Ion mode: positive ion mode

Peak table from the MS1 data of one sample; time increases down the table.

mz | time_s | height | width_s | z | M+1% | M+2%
157.081 | 809 | 2.3e1 | 12 | - | - | -
184.983 | 809 | 5.9e1 | 34 | - | - | -
337.271 | 809 | 5.3e1 | 6 | - | - | -
302.979 | 809 | 2.0e1 | 5 | - | - | -
540.189 | 809 | 1.3e1 | 4 | - | - | -
473.259 | 810 | 6.6e1 | 12 | - | - | -
182.960 | 810 | 5.1e1 | 8 | - | - | -
110.015 | 810 | 3.1e1 | 19 | - | - | -
241.882 | 810 | 2.3e1 | 7 | - | - | -
256.905 | 810 | 1.3e1 | 6 | - | - | -
304.972 | 810 | 1.2e1 | 5 | - | - | -
243.885 | 810 | 3.7e1 | 5 | - | - | -
158.958 | 810 | 2.7e1 | 4 | - | - | -
509.280 | 811 | 5.8e1 | 8 | - | - | -
532.267 | 811 | 1.8e1 | 10 | - | - | -
245.875 | 811 | 1.2e1 | 4 | - | - | -
539.186 | 811 | 5.5e1 | 13 | - | - | -
483.269 | 811 | 3.5e1 | 5 | - | - | -
101.504 | 812 | 1.2e1 | 7 | - | - | -
483.259 | 813 | 2.8e1 | 6 | - | - | -
443.330 | 813 | 2.1e1 | 4 | - | - | -
487.361 | 813 | 1.8e1 | 3 | - | - | -
115.967 | 813 | 2.7e1 | 5 | - | - | -
158.963 | 813 | 1.8e1 | 4 | - | - | -
143.960 | 814 | 6.1e1 | 7 | - | - | -
110.018 | 814 | 2.3e1 | 11 | - | - | -
184.984 | 814 | 5.2e1 | 8 | - | - | -
100.008 | 814 | 2.0e1 | 4 | - | - | -
506.248 | 815 | 3.9e1 | 5 | - | - | -
537.184 | 815 | 2.1e1 | 3 | - | - | -
271.091 | 815 | 1.6e1 | 9 | - | - | -
615.390 | 815 | 1.6e1 | 4 | - | - | -
137.961 | 815 | 1.4e1 | 6 | - | - | -
145.954 | 815 | 2.8e1 | 3 | - | - | -
541.180 | 815 | 2.2e1 | 10 | - | - | -
101.069 | 815 | 1.9e1 | 11 | - | - | -
270.095 | 816 | 3.9e1 | 4 | - | - | -
633.407 | 816 | 3.3e1 | 3 | - | - | -
599.400 | 816 | 2.2e1 | 5 | - | - | -
639.101 | 816 | 1.4e1 | 4 | - | - | -
241.886 | 816 | 2.5e1 | 4 | - | - | -
540.172 | 817 | 1.4e1 | 6 | - | - | -
186.981 | 818 | 2.7e1 | 8 | - | - | -
111.520 | 819 | 4.6e1 | 6 | - | - | -
140.993 | 819 | 4.5e1 | 33 | - | - | -
112.516 | 820 | 2.8e1 | 7 | - | - | -
113.962 | 820 | 2.5e1 | 10 | - | - | -
158.961 | 820 | 2.4e1 | 5 | - | - | -
101.064 | 820 | 1.3e1 | 3 | - | - | -
142.992 | 820 | 1.7e1 | 6 | - | - | -
100.012 | 821 | 2.4e1 | 20 | - | - | -
443.322 | 821 | 1.4e1 | 4 | - | - | -
138.977 | 821 | 1.3e1 | 5 | - | - | -
223.984 | 821 | 3.1e1 | 5 | - | - | -
157.077 | 821 | 2.0e1 | 10 | - | - | -
117.956 | 821 | 1.6e1 | 6 | - | - | -
616.398 | 821 | 1.2e1 | 3 | - | - | -
165.989 | 822 | 1.9e1 | 4 | - | - | -
184.980 | 823 | 5.2e1 | 5 | - | - | -
145.952 | 823 | 2.2e1 | 10 | - | - | -
113.966 | 823 | 2.1e1 | 5 | - | - | -
580.564 | 824 | 1.2e1 | 7 | - | - | -
243.884 | 825 | 4.5e1 | 9 | - | - | -
101.069 | 827 | 2.5e1 | 11 | - | - | -
178.981 | 827 | 1.3e1 | 3 | - | - | -
457.227 | 828 | 1.2e1 | 5 | - | - | -
140.992 | 829 | 4.7e1 | 10 | - | - | -
747.430 | 829 | 1.6e1 | 4 | - | - | -
101.507 | 830 | 1.7e1 | 6 | - | - | -
443.321 | 830 | 1.6e1 | 7 | - | - | -
144.982 | 830 | 1.2e1 | 3 | - | - | -
101.503 | 830 | 1.2e1 | 4 | - | - | -
138.967 | 831 | 1.7e1 | 7 | - | - | -
263.235 | 831 | 1.2e1 | 3 | - | - | -
113.013 | 831 | 3.8e1 | 23 | - | - | -
158.960 | 832 | 2.2e1 | 5 | - | - | -
112.517 | 833 | 3.0e1 | 10 | - | - | -
429.325 | 833 | 2.5e1 | 3 | - | - | -
101.964 | 833 | 1.4e1 | 9 | - | - | -
114.012 | 833 | 1.4e1 | 6 | - | - | -
417.229 | 834 | 1.5e1 | 4 | - | - | -
599.402 | 834 | 1.3e1 | 5 | - | - | -
184.984 | 834 | 6.8e1 | 24 | - | - | -
385.286 | 834 | 3.1e1 | 3 | - | - | -
157.080 | 835 | 2.5e1 | 9 | - | - | -
110.015 | 835 | 2.5e1 | 8 | - | - | -
165.988 | 835 | 1.7e1 | 4 | - | - | -
101.004 | 835 | 1.4e1 | 3 | - | - | -
578.551 | 835 | 1.3e1 | 3 | - | - | -
186.980 | 835 | 3.5e1 | 5 | - | - | -
154.961 | 835 | 2.0e1 | 4 | - | - | -
552.538 | 835 | 1.4e1 | 5 | - | - | -
606.587 | 835 | 1.2e1 | 10 | - | - | -
144.982 | 836 | 1.9e1 | 3 | - | - | -
111.518 | 837 | 5.6e1 | 79 | - | - | -
158.963 | 837 | 2.5e1 | 4 | - | - | -
145.951 | 837 | 3.4e1 | 5 | - | - | -
115.963 | 837 | 2.9e1 | 21 | - | - | -
566.543 | 837 | 1.5e1 | 4 | - | - | -
113.961 | 838 | 1.9e1 | 6 | - | - | -
526.529 | 838 | 1.3e1 | 6 | - | - | -
143.958 | 839 | 7.1e1 | 50 | - | - | -
141.955 | 839 | 4.4e1 | 8 | - | - | -
186.976 | 839 | 3.8e1 | 8 | - | - | -
284.911 | 840 | 2.0e1 | 8 | - | - | -
157.077 | 840 | 1.8e1 | 5 | - | - | -
182.962 | 840 | 6.3e1 | 12 | - | - | -
616.403 | 840 | 5.0e1 | 6 | - | - | -
142.991 | 841 | 2.4e1 | 5 | - | - | -
383.256 | 841 | 1.6e1 | 5 | - | - | -
564.536 | 841 | 1.3e1 | 3 | - | - | -
551.420 | 841 | 1.2e1 | 3 | - | - | -
617.410 | 841 | 7.7e1 | 4 | - | - | -
633.410 | 841 | 7.3e1 | 4 | 1 | 49 | -
145.954 | 841 | 3.3e1 | 22 | - | - | -
243.884 | 842 | 5.1e1 | 16 | - | - | -
538.524 | 842 | 2.0e1 | 5 | - | - | -
550.394 | 842 | 2.3e1 | 4 | - | - | -
619.404 | 842 | 1.6e1 | 3 | - | - | -
241.883 | 843 | 2.1e1 | 4 | 1 | 24 | -
101.007 | 843 | 1.3e1 | 2 | - | - | -
245.874 | 843 | 2.2e1 | 4 | - | - | -
101.506 | 843 | 1.4e1 | 12 | - | - | -
165.986 | 844 | 2.2e1 | 5 | - | - | -
113.013 | 844 | 3.3e1 | 11 | - | - | -
158.961 | 844 | 2.0e1 | 5 | - | - | -
137.961 | 844 | 1.6e1 | 8 | - | - | -
112.515 | 845 | 3.6e1 | 42 | - | - | -
100.010 | 845 | 2.6e1 | 12 | - | - | -
355.274 | 845 | 1.9e1 | 5 | - | - | -
117.958 | 845 | 1.5e1 | 6 | - | - | -
590.555 | 845 | 1.3e1 | 4 | - | - | -
137.965 | 845 | 1.3e1 | 7 | - | - | -
443.331 | 845 | 1.8e1 | 6 | - | - | -
575.421 | 845 | 1.4e1 | 3 | - | - | -
438.393 | 845 | 1.3e1 | 8 | - | - | -
485.106 | 846 | 5.1e1 | 3 | 1 | 44 | -
140.991 | 846 | 4.0e1 | 7 | - | - | -
478.428 | 846 | 1.2e1 | 4 | - | - | -
141.954 | 847 | 2.1e1 | 2 | - | - | -
113.968 | 847 | 1.4e1 | 7 | - | - | -
115.963 | 847 | 2.7e1 | 14 | - | - | -
243.884 | 848 | 5.3e1 | 6 | - | - | -
464.416 | 848 | 2.0e1 | 4 | - | - | -
751.485 | 848 | 1.5e1 | 9 | - | - | -
101.070 | 849 | 2.6e1 | 11 | - | - | -
596.597 | 849 | 1.3e1 | 5 | - | - | -
617.421 | 849 | 1.8e1 | 6 | - | - | -
165.984 | 849 | 1.5e1 | 4 | - | - | -
449.353 | 850 | 1.9e1 | 3 | - | - | -
178.987 | 850 | 1.2e1 | 6 | - | - | -
335.146 | 851 | 6.6e1 | 4 | - | - | -
337.144 | 851 | 3.1e1 | 3 | - | - | -
100.011 | 851 | 2.3e1 | 7 | - | - | -
568.556 | 851 | 1.3e1 | 3 | - | - | -
186.978 | 851 | 3.7e1 | 3 | - | - | -
590.556 | 851 | 1.7e1 | 3 | - | - | -
536.504 | 851 | 1.6e1 | 7 | - | - | -
355.285 | 851 | 1.4e1 | 3 | - | - | -
490.436 | 853 | 1.4e1 | 4 | - | - | -
138.968 | 853 | 1.9e1 | 4 | - | - | -
137.963 | 853 | 1.5e1 | 7 | - | - | -
113.961 | 854 | 1.7e1 | 8 | - | - | -
425.275 | 854 | 1.4e1 | 5 | - | - | -
806.381 | 854 | 5.9e1 | 7 | - | - | -
767.377 | 854 | 5.2e1 | 3 | 1 | 55 | -
498.301 | 854 | 5.1e1 | 5 | 1 | 34 | -
815.383 | 854 | 4.5e1 | 8 | - | - | -
694.446 | 855 | 3.9e1 | 6 | - | - | -
273.077 | 855 | 3.3e1 | 4 | - | - | -
691.394 | 855 | 3.0e1 | 5 | - | - | -
807.374 | 855 | 2.9e1 | 3 | - | - | -
386.184 | 855 | 2.8e1 | 7 | - | - | -
534.489 | 855 | 2.6e1 | 4 | - | - | -
760.360 | 855 | 2.1e1 | 2 | - | - | -
245.882 | 855 | 1.9e1 | 5 | - | - | -
766.389 | 855 | 1.9e1 | 5 | - | - | -
726.386 | 855 | 1.3e1 | 7 | - | - | -
271.085 | 855 | 7.6e1 | 7 | - | - | -
756.519 | 855 | 2.2e1 | 8 | - | - | -
284.906 | 855 | 2.1e1 | 4 | - | - | -
508.469 | 855 | 1.7e1 | 6 | - | - | -
619.426 | 856 | 3.1e1 | 4 | - | - | -
157.082 | 856 | 2.3e1 | 5 | - | - | -
801.408 | 856 | 2.2e1 | 3 | - | - | -
144.985 | 856 | 1.3e1 | 6 | - | - | -
101.069 | 856 | 2.7e1 | 30 | - | - | -
554.554 | 856 | 1.8e1 | 5 | - | - | -
138.975 | 856 | 1.7e1 | 3 | - | - | -
668.374 | 856 | 1.4e1 | 6 | - | - | -
627.342 | 857 | 2.4e1 | 5 | - | - | -
100.006 | 857 | 1.9e1 | 4 | - | - | -
1249.675 | 857 | 1.4e1 | 4 | - | - | -
433.236 | 858 | 6.8e1 | 5 | - | - | -
385.689 | 858 | 3.1e1 | 8 | - | - | -
650.417 | 858 | 2.0e1 | 7 | - | - | -
552.553 | 858 | 1.9e1 | 4 | - | - | -
594.589 | 858 | 1.6e1 | 5 | - | - | -
271.189 | 858 | 7.6e1 | 6 | - | - | -
765.367 | 858 | 3.2e1 | 6 | - | - | -
